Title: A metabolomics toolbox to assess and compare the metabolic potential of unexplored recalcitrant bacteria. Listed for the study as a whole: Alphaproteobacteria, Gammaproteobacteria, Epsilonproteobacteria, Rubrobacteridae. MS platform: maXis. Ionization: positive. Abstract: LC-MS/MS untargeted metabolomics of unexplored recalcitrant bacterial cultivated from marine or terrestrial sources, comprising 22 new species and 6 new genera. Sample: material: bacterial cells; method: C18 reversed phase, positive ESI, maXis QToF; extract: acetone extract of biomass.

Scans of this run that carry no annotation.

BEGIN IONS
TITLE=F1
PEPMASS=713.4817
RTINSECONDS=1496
307.265 3
308.268 1
309.280 3
310.284 1
713.482 100
END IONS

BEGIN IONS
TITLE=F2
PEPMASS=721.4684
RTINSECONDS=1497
691.469 11
691.972 3
719.510 5
721.469 100
END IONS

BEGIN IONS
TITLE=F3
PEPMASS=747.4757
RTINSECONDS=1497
226.952 2
713.482 100
713.984 76
714.486 36
714.988 13
715.490 4
745.510 4
745.593 2
END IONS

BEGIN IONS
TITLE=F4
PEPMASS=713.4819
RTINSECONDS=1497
307.264 3
308.267 1
309.280 3
310.284 1
713.482 100
END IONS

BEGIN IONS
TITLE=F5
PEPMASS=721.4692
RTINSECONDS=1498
226.953 2
309.281 2
691.469 5
719.508 2
721.469 100
END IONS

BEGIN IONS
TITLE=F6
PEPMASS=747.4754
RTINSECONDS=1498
226.952 1
713.483 100
713.984 84
714.485 35
714.987 14
715.490 3
745.507 2
END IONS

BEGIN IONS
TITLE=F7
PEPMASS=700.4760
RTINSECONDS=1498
90.977 7
158.964 2
226.952 11
283.263 3
294.941 2
307.263 2
362.928 6
430.913 3
664.439 3
664.939 3
697.999 1
698.501 1
700.474 100
END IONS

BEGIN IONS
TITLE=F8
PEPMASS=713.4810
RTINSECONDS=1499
307.264 3
308.267 1
309.280 4
310.283 1
713.482 100
END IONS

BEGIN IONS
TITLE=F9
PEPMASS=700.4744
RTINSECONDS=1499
90.977 7
158.964 2
226.952 11
283.264 2
294.940 2
307.264 1
362.927 5
430.916 2
664.439 3
664.939 3
698.001 2
698.503 1
700.473 100
END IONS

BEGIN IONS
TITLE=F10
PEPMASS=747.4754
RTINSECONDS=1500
713.481 100
713.983 84
714.485 38
714.988 12
715.485 4
745.509 3
END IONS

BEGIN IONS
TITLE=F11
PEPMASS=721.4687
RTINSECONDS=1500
226.952 3
309.279 4
691.471 6
719.498 3
721.470 100
END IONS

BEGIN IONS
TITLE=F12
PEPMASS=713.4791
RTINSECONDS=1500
307.264 2
308.268 1
309.280 4
310.284 1
713.482 100
END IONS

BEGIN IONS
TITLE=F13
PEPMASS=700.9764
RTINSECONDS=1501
90.977 9
158.964 3
226.952 18
294.940 3
362.928 9
430.915 3
664.437 2
664.938 3
699.003 1
699.466 8
700.977 100
END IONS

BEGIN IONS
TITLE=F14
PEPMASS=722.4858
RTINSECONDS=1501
691.469 9
691.972 6
692.472 3
720.011 2
720.511 3
722.484 100
END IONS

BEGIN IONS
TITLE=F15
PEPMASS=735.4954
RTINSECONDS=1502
226.952 2
307.263 2
309.279 3
700.475 5
700.975 4
701.478 2
735.496 100
END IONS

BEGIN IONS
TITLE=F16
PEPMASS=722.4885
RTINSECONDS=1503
90.977 3
226.952 4
309.279 3
691.470 6
691.968 4
720.014 3
720.513 3
722.486 100
END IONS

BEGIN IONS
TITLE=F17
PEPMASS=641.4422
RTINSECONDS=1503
283.263 5
639.410 6
641.442 100
END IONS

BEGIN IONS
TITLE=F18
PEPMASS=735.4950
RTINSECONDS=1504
226.954 1
307.263 2
309.281 3
310.283 1
700.475 1
700.977 1
735.496 100
END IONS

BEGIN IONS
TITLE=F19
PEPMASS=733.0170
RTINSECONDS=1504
120.988 16
226.952 15
256.961 21
307.263 71
308.268 18
309.281 100
310.283 26
700.472 15
730.982 16
731.487 21
733.020 18
END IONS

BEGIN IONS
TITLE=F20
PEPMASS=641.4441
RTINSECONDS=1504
226.951 5
283.263 6
639.551 7
641.443 100
END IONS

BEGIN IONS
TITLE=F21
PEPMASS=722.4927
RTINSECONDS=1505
90.977 3
226.953 4
720.012 4
720.512 4
722.487 100
END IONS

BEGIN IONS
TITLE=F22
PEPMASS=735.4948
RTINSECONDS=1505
226.952 1
307.264 2
308.268 1
309.280 3
310.283 1
733.516 1
735.495 100
END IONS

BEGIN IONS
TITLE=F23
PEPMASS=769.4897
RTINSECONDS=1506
90.977 15
158.965 6
226.952 24
362.927 17
430.915 13
735.495 100
735.997 88
736.499 35
737.000 17
737.502 3
END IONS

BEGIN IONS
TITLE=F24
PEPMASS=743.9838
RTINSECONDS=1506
90.977 9
129.988 5
158.965 5
226.952 8
265.963 8
713.482 16
713.980 6
741.527 6
742.020 4
743.984 100
END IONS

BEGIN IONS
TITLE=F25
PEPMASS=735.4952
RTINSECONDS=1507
307.264 3
308.268 1
309.280 4
310.284 1
735.495 100
END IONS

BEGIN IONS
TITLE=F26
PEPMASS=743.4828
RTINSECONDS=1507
90.977 5
129.988 5
226.952 8
265.963 6
309.280 3
401.938 3
713.480 7
741.521 4
743.483 100
END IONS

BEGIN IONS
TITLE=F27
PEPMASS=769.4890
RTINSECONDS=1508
90.977 13
158.964 4
226.952 18
294.939 2
362.927 10
430.915 7
735.497 100
735.997 81
736.499 39
736.999 11
737.505 4
END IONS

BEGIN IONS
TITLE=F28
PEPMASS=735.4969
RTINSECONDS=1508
307.264 3
308.267 1
309.280 4
310.283 1
735.495 100
END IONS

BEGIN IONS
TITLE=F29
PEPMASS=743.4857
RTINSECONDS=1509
90.977 5
129.988 3
226.952 7
265.963 7
309.280 3
713.482 5
741.525 4
743.484 100
END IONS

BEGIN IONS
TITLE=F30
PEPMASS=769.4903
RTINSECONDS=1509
90.977 13
158.964 5
226.953 15
294.939 3
362.927 12
430.914 7
735.496 100
735.998 85
736.500 39
737.000 12
737.500 5
END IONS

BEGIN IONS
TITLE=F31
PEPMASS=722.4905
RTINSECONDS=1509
226.953 2
283.262 3
720.011 2
722.488 100
END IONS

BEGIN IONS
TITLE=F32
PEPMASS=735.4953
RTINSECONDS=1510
307.264 3
308.269 1
309.280 4
310.282 1
735.495 100
END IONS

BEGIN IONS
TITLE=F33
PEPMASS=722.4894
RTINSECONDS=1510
226.952 2
283.263 2
307.263 2
722.487 100
END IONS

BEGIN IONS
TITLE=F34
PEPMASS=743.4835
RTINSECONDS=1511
90.977 8
129.988 5
226.951 8
265.962 9
309.279 6
401.936 4
713.483 5
741.523 7
743.483 100
END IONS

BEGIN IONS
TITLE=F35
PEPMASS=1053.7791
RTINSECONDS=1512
226.951 2
771.521 3
1053.779 100
END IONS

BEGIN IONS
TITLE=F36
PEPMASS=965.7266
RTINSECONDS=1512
965.727 100
END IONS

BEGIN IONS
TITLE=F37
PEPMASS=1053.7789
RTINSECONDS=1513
727.495 1
771.523 4
772.525 2
843.544 1
844.550 1
1053.780 100
END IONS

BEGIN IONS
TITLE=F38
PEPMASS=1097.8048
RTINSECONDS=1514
815.550 8
816.552 3
1097.807 100
END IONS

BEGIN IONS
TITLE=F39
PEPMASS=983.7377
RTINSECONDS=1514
90.977 3
981.701 6
983.738 100
END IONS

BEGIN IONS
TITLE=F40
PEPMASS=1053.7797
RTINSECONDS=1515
727.500 1
771.524 4
772.527 2
843.545 1
844.547 1
857.563 1
1053.780 100
END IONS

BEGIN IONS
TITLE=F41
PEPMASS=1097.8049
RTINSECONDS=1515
815.550 7
816.552 3
817.558 1
887.571 1
901.583 1
1097.806 100
END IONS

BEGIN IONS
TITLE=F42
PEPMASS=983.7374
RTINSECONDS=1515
226.952 1
701.483 1
981.699 7
983.737 100
END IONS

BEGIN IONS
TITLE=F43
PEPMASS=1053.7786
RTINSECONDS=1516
771.522 4
772.529 2
843.545 1
844.547 1
857.559 1
1053.779 100
END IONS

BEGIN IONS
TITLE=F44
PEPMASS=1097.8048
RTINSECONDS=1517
533.292 1
771.523 1
815.551 6
816.554 3
817.552 1
887.569 2
888.577 1
901.591 1
1027.766 1
1097.805 100
END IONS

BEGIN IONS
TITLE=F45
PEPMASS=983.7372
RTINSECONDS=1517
701.484 1
727.497 1
981.700 6
983.737 100
END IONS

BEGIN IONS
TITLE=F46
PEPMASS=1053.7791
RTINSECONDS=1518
727.499 1
771.526 4
772.528 2
773.533 1
843.546 1
844.551 1
857.560 1
1053.782 100
END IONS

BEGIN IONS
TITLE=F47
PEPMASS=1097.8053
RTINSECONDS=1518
771.523 1
815.551 7
816.554 3
817.558 1
887.572 2
888.576 1
901.585 1
1027.761 1
1097.805 100
END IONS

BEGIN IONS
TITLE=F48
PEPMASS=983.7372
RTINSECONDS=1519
981.702 6
983.738 100
END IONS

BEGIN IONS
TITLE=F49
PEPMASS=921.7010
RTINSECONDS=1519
90.977 1
639.444 1
921.701 100
END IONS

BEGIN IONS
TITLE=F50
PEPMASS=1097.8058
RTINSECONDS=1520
771.526 1
815.549 6
816.554 3
817.555 1
887.568 1
888.571 1
901.582 1
902.588 1
1027.763 1
1097.804 100
END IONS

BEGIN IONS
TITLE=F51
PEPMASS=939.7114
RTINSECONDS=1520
937.676 2
939.712 100
END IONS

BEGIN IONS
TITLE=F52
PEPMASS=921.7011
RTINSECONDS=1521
639.444 1
711.468 1
921.700 100
END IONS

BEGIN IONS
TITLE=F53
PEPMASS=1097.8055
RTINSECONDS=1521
533.292 1
771.527 1
815.549 7
816.555 4
817.556 1
887.572 2
888.578 1
901.590 1
902.589 1
1027.761 1
1097.806 100
END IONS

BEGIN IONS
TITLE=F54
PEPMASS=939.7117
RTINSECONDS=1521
937.674 5
939.711 100
END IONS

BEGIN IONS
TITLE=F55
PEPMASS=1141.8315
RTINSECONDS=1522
815.553 1
859.576 8
860.580 4
861.582 1
931.601 1
1072.792 1
1141.832 100
END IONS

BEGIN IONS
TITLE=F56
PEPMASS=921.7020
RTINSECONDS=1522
639.448 1
711.467 1
921.701 100
END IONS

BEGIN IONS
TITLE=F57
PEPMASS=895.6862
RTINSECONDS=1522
895.686 100
END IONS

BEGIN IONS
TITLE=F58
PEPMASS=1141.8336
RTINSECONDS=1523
577.321 1
815.552 1
859.576 9
860.580 4
861.586 1
931.595 2
946.613 1
1071.791 1
1072.788 1
1141.833 100
END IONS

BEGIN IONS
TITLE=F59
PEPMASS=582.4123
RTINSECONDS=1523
582.411 100
END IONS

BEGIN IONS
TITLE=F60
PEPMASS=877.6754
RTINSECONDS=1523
90.976 1
226.952 3
877.675 100
END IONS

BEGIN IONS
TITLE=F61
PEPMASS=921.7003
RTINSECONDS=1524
639.445 1
921.700 100
END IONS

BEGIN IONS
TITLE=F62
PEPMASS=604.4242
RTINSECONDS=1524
226.952 1
265.963 1
569.403 1
569.903 1
604.424 100
END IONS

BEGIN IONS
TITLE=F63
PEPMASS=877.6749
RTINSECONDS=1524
90.977 1
226.952 3
362.927 1
430.914 1
877.675 100
END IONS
